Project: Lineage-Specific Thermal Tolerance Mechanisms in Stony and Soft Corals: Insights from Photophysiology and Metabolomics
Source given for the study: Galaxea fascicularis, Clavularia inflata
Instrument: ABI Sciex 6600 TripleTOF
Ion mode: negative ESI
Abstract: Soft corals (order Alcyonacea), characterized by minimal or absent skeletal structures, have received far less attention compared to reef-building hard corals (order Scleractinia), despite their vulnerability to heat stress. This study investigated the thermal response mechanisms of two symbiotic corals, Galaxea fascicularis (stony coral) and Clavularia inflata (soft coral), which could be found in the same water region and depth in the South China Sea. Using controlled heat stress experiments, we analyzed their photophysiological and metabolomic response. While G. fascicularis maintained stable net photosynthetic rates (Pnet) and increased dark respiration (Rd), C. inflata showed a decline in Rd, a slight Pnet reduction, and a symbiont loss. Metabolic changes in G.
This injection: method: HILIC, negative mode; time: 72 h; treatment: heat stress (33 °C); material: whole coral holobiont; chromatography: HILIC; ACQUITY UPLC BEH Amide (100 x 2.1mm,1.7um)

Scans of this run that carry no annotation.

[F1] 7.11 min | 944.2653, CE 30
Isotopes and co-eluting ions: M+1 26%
61.9880 1
881.2771 23
944.2576 100

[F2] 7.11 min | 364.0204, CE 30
78.9608 64
78.9716 40
223.0111 100

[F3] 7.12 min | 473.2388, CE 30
387.2040 18
397.1457 9
411.2743 47
429.2198 100
429.2489 19

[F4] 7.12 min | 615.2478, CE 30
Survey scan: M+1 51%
615.2343 75
615.2513 100
615.2824 50
615.3284 67

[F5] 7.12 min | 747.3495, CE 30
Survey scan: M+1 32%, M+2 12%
703.3342 11
747.3519 100

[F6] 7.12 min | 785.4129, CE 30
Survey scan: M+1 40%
785.4103 100
785.4395 33
785.4808 24

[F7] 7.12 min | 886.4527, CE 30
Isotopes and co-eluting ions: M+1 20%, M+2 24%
886.4023 7
886.4568 100
886.5034 7

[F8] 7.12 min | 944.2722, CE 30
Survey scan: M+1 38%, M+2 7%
944.2434 39
944.2733 100
944.3221 12
944.4097 19
944.4701 26
944.5190 3

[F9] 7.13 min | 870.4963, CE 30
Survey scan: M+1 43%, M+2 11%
826.4793 4
826.5153 1
867.7210 1
870.5032 100

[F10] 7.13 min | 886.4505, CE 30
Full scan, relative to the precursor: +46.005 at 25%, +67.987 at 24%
238.9878 1
681.2825 1
682.4646 2
868.4551 9
883.6086 5
886.4444 100

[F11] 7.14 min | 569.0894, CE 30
405.9645 12
407.0006 39
418.0563 8
428.0137 8
428.0385 12
450.0110 21
450.0200 8
495.0485 100
495.0724 46
509.0824 29

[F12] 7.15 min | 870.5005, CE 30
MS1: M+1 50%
826.4840 3
867.7283 1
870.5104 100

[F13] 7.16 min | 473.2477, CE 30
59.0175 4
104.0372 4
168.0398 5
173.1040 10
215.1477 9
387.2025 17
412.1995 12
429.2202 100
443.2640 11
455.1876 9

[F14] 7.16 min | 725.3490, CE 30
707.2911 5
707.3401 39
725.3449 100

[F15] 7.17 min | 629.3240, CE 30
265.1463 9
287.1659 2
426.2469 4
429.8048 5
495.0583 3
569.0814 5
585.1564 1
599.3132 6
611.3203 4
629.3328 100

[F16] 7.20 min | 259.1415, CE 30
43.0017 6
59.0170 14
113.0339 13
131.0877 14
145.0949 100
158.9612 15
199.1732 33
240.9158 28

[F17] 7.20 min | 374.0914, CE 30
59.0132 4
61.9879 100

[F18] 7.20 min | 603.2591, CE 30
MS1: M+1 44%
315.1383 11
359.1529 17
457.1357 8
559.2526 33
585.2284 19
585.2493 34
603.2615 100

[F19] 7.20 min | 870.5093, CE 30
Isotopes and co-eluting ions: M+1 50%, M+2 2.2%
826.4807 1
870.5095 100

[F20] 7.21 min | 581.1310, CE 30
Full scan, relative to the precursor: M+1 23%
61.9909 10
325.1689 38
400.1418 75
432.1134 100
466.0961 18
481.1978 37
581.1395 50

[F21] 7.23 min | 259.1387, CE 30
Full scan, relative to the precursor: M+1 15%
59.0137 34
130.9512 36
131.0826 100
144.1104 22
145.0968 94
197.1425 61
199.1673 79
214.9093 41
214.9254 55
240.9101 34

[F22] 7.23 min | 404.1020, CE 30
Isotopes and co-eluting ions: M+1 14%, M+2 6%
61.9884 100
286.2064 2
330.1630 7
359.8630 2
360.1900 4
385.9675 6

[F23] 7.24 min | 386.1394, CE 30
59.0141 3
61.9872 3
128.0348 100
239.0676 14

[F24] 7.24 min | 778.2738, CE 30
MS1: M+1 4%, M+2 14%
61.9889 11
202.0742 1
703.2813 9
775.7916 7
778.2848 100

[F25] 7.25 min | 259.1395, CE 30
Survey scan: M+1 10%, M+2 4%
43.0008 18
82.0347 24
131.0837 100
144.1071 40
144.1231 16
145.0985 32
180.9457 45
214.9058 20
214.9223 49
240.9104 83

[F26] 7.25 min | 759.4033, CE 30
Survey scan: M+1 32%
685.3773 12
759.4020 100

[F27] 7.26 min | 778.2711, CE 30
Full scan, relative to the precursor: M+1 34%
61.9896 3
202.0751 2
366.1307 4
366.1526 2
778.2757 100

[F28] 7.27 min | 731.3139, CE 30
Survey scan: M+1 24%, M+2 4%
141.0145 1
687.2977 5
713.2764 1
713.3218 4
731.3246 100

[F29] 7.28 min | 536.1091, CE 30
141.0162 9
254.0772 30
288.0609 10
390.1385 11
407.0657 10
470.1409 18
470.1625 15
502.1277 17
518.0856 9
536.1099 100

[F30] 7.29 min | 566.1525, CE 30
59.0140 2
61.9890 100
161.0460 3

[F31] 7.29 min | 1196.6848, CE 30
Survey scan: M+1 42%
1196.5303 1
1196.6940 100
1196.8070 3

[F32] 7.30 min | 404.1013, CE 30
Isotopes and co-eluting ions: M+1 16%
61.9885 100

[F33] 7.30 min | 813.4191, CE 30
141.0180 6
813.4241 100

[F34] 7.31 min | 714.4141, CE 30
141.0142 1
141.0242 1
242.1520 5
467.2923 2
714.4178 100

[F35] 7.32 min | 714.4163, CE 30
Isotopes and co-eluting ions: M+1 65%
467.3029 42
670.3614 100
696.2820 25

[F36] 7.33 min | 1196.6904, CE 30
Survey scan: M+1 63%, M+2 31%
1196.5930 2
1196.6887 100

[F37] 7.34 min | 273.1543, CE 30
59.0142 4
99.9260 6
116.9289 100
145.0954 24
158.1281 7
166.9490 9
211.1656 4
212.1435 4
236.8651 21

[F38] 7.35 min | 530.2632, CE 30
128.0336 2
185.0506 3
256.1261 3
273.1178 5
313.1434 11
313.1563 7
384.1528 13
512.2399 19
512.2646 7
530.2557 100

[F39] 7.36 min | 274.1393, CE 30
61.9875 33
109.0400 26
116.9282 50
117.9272 23
127.0546 42
128.0329 42
145.0587 47
145.0968 100
159.8935 27
212.1391 80

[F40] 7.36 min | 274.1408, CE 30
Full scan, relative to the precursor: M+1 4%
116.9287 81
117.9254 29
127.0521 41
128.0319 46
145.0613 89
145.1003 100
159.8962 41
239.9925 29
240.9624 29
256.1414 37

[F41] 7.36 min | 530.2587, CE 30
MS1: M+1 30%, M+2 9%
61.9886 5
313.1423 9
401.2267 3
486.2513 8
500.2586 10
512.2455 10
530.2588 100

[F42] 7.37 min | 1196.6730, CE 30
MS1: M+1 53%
1196.6937 100
1196.7715 4

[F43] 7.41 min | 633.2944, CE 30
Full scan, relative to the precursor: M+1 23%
141.0147 1
265.1388 2
542.2876 13
549.2208 3
569.3041 13
589.2832 1
589.3054 2
615.2952 4
633.3036 100

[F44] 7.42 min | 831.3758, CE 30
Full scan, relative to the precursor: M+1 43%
512.2426 1
622.2627 1
725.3314 1
795.3583 1
813.3743 14
828.7568 1
831.3844 100

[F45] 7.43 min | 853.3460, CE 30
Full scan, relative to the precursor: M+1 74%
141.0120 1
265.1412 1
835.3214 2
835.3558 1
853.3557 100

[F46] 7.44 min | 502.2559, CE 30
59.0154 7
128.0362 8
202.1156 14
229.1276 26
330.1779 5
428.2696 8
458.2298 29
458.8383 9
472.2535 100
484.2285 15

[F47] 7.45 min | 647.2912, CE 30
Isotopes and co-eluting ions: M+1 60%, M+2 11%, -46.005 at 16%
59.0147 11
141.0132 25
265.1474 30
585.2579 32
587.1638 11
603.2733 100
603.2994 65
603.3305 94
629.2979 34
645.2299 51

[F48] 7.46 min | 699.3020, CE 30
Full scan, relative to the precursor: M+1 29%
439.1989 3
456.2191 2
536.2144 2
681.2954 48
699.3096 100

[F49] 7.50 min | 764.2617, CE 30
61.9896 7
749.3817 6
764.2604 100

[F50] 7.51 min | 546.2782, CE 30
59.0139 3
256.0932 3
325.1962 4
401.2161 4
446.7921 3
458.2347 20
458.2683 5
502.2658 100
516.2328 5
516.2870 4

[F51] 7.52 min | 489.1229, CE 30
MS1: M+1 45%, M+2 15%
128.0358 45
169.0611 66
171.0758 34
195.0701 58
241.0750 100
242.9773 13
273.0461 69
388.9289 13
415.2045 22
426.8963 14

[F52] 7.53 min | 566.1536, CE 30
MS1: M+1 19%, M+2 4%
61.9888 100
141.0116 4
566.1592 22

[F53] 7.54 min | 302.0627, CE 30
59.0127 6
61.9890 14
78.9179 3
78.9578 44
84.0501 6
128.0354 7
140.0119 100
142.0033 4
173.1017 4
201.9177 9

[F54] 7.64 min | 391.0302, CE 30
59.0143 41
61.9863 19
111.0078 64
191.0244 26
217.0187 100
290.9275 28
308.8776 64
328.8712 39
354.8567 21
372.8559 21

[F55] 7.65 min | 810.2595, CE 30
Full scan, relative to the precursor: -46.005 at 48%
61.9907 1
586.1913 12
646.2055 5
726.2525 2
748.3196 1
792.3381 4
810.2611 100

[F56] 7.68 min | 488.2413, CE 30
141.0192 3
145.0927 3
215.1199 27
330.1682 21
346.8607 13
444.2383 5
458.2389 100
458.2889 10
470.2396 32

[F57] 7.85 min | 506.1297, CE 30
61.9886 100

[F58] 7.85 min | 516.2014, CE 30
128.0345 100
129.0382 26
239.0680 65
240.0723 48
276.0978 4
369.1025 3
387.1297 3
387.1451 3
498.1541 41

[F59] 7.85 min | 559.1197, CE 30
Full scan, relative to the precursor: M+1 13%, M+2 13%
279.0636 5
279.0718 3
488.0078 5
541.1329 10
559.1172 100

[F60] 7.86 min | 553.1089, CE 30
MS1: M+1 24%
59.0166 5
295.0276 9
388.8783 3
424.0697 24
424.1087 10
447.1114 7
535.1030 35
535.1398 12
553.1125 100

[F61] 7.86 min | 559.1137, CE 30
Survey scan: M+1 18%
265.1491 2
279.0425 1
279.0612 1
301.0338 4
430.0610 3
430.0923 4
515.1099 1
541.0965 3
541.1177 7
559.1175 100

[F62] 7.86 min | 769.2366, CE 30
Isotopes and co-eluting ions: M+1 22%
61.9872 7
61.9925 6
503.1680 23
587.1761 62
605.1920 100
605.2097 19

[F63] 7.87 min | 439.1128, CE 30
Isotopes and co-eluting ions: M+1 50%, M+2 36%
265.1494 100

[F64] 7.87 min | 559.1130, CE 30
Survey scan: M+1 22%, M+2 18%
279.0639 16
430.0859 100
430.1063 33
541.0898 22
541.1188 56

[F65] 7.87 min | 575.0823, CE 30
141.0166 20
265.1438 70
428.0439 18
446.0632 72
548.4682 100

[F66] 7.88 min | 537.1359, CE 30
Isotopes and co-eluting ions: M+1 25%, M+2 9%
128.0353 3
279.0581 28
390.0875 3
408.1005 6
475.1418 2
493.1299 2
493.1618 2
501.1237 2
519.1304 14
537.1375 100

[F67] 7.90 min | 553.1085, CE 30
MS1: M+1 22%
141.0154 7
295.0321 20
424.0598 6
424.0741 11
447.1178 8
481.9659 6
491.1011 10
509.1159 11
535.0992 25
553.1057 100

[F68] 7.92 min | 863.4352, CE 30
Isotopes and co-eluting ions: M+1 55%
141.0144 2
721.2630 1
801.4348 1
819.4095 3
841.3801 2
841.4227 9
863.4329 100

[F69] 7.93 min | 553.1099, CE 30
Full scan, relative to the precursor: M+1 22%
295.0315 13
295.0618 7
380.0800 16
424.0683 18
433.8303 9
490.7999 6
491.1155 8
509.1148 29
535.1012 40
553.1083 100

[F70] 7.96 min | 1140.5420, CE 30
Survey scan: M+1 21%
1122.5601 8
1140.5302 100

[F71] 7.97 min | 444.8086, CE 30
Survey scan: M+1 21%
282.8618 27
312.8925 17
322.0189 14
342.8572 38
362.8073 35
362.8242 24
364.8933 15
384.7975 23
402.7962 100
426.8172 10

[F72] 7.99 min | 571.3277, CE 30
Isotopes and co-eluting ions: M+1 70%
59.0149 5
141.0167 2
173.1017 4
355.1825 4
397.2167 3
553.3021 3
554.3038 8
571.3267 100

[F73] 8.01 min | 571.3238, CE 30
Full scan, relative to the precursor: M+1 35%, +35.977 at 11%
355.2010 13
571.3315 100

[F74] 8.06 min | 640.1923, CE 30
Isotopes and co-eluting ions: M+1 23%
59.0145 17
61.9878 100
141.0154 42
559.8015 7
579.2141 20
596.7206 20
640.1855 14

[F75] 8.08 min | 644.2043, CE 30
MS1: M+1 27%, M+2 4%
128.0347 3
239.0659 1
386.1172 1
515.1610 1
608.1857 1
626.1936 9
644.2056 100

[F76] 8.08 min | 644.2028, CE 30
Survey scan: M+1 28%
128.0353 2
239.0657 1
386.1200 1
515.1629 1
608.1885 1
626.1947 9
644.2065 100

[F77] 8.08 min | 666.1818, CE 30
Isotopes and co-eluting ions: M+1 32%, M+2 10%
179.0545 1
279.0698 1
342.1247 1
408.0957 1
408.1069 2
537.1073 2
537.1613 3
644.2133 1
648.1622 10
666.1799 100

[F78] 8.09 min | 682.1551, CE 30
424.0750 13
553.1187 17
636.1561 5
664.1333 9
664.1456 2
682.1552 100

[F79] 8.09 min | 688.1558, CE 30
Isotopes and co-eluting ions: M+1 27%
559.1214 2
568.1465 1
610.8461 3
625.7578 2
670.1968 8
688.1577 100

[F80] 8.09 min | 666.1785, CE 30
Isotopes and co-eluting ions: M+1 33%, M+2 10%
141.0164 1
279.0547 1
408.0921 2
408.1265 1
537.1450 3
546.1619 1
630.1693 3
648.1647 9
648.1965 2
666.1803 100

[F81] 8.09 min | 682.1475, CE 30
535.1204 17
553.1009 100
664.1398 76

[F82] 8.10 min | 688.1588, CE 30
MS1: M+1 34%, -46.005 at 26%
141.0099 1
567.1201 5
670.1414 13
688.1617 100

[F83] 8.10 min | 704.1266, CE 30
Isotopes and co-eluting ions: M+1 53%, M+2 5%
686.1176 5
704.1274 100

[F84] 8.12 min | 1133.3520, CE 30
1133.2792 10
1133.3407 100
1133.3710 11
1133.3844 29
1133.4469 6

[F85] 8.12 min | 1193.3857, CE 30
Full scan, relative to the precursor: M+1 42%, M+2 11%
1133.3666 100
1133.4846 3

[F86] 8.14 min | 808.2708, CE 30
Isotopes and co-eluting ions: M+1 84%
220.0780 9
262.0925 24
304.1035 30
424.1465 17
693.3799 10
701.8658 7
706.2458 14
748.2490 100
790.2476 34
808.2816 16

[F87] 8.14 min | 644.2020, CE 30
128.0356 2
239.0669 1
257.0773 1
324.1184 1
386.1246 1
515.1595 2
626.1773 3
626.2017 4
642.1431 1
644.2078 100

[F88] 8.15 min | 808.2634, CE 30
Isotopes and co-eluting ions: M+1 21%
141.0125 3
262.0897 6
304.1043 17
364.1263 7
382.1270 8
673.8519 6
748.2438 100
748.2823 33
790.2614 4

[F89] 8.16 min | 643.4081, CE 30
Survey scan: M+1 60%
59.0144 1
529.8262 1
607.8068 2
625.3438 1
643.4164 100

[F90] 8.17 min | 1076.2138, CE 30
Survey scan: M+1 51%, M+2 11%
141.0184 1
996.2761 6
1072.8320 6
1076.2095 100

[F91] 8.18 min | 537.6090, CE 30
59.0144 56
71.0140 47
86.0286 59
113.0231 78
141.0226 34
296.9884 100
315.0132 51
475.8801 52
488.8148 53
519.8632 33

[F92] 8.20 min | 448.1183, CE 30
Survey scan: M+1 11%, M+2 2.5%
59.0165 2
124.0161 4
171.0767 1
448.1200 100

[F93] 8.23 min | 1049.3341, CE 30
647.2213 42
665.2164 19
809.2435 31
827.2685 29
869.2773 78
869.3104 67
971.2842 17
971.3101 71
989.2760 17
989.3185 100

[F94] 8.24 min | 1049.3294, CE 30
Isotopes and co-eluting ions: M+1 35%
809.2418 72
827.2388 22
827.2793 62
869.2448 19
869.2690 98
989.3005 100
989.3483 24

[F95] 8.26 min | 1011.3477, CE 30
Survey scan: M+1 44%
262.0912 6
304.1134 8
382.1311 4
454.1378 5
454.1652 6
526.1769 22
949.2135 4
951.3376 100
993.3381 36
1011.3560 6

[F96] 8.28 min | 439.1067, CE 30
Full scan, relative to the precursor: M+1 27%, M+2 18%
265.1468 100

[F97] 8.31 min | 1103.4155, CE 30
220.0819 7
405.1442 29
405.1532 9
405.1645 11
569.2112 20
754.2780 100
1001.5146 20
1005.9516 12
1043.4017 46
1085.4059 17

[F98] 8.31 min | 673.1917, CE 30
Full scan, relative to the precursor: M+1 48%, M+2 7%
517.1561 6
577.1674 100
643.1783 81

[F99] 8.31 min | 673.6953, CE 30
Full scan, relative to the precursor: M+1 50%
161.0427 32
577.1631 60
577.6560 99
577.6808 40
583.6686 100
643.6848 63
643.7014 31

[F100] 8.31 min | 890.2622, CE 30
323.0991 4
503.1581 6
665.2165 13
890.2535 100
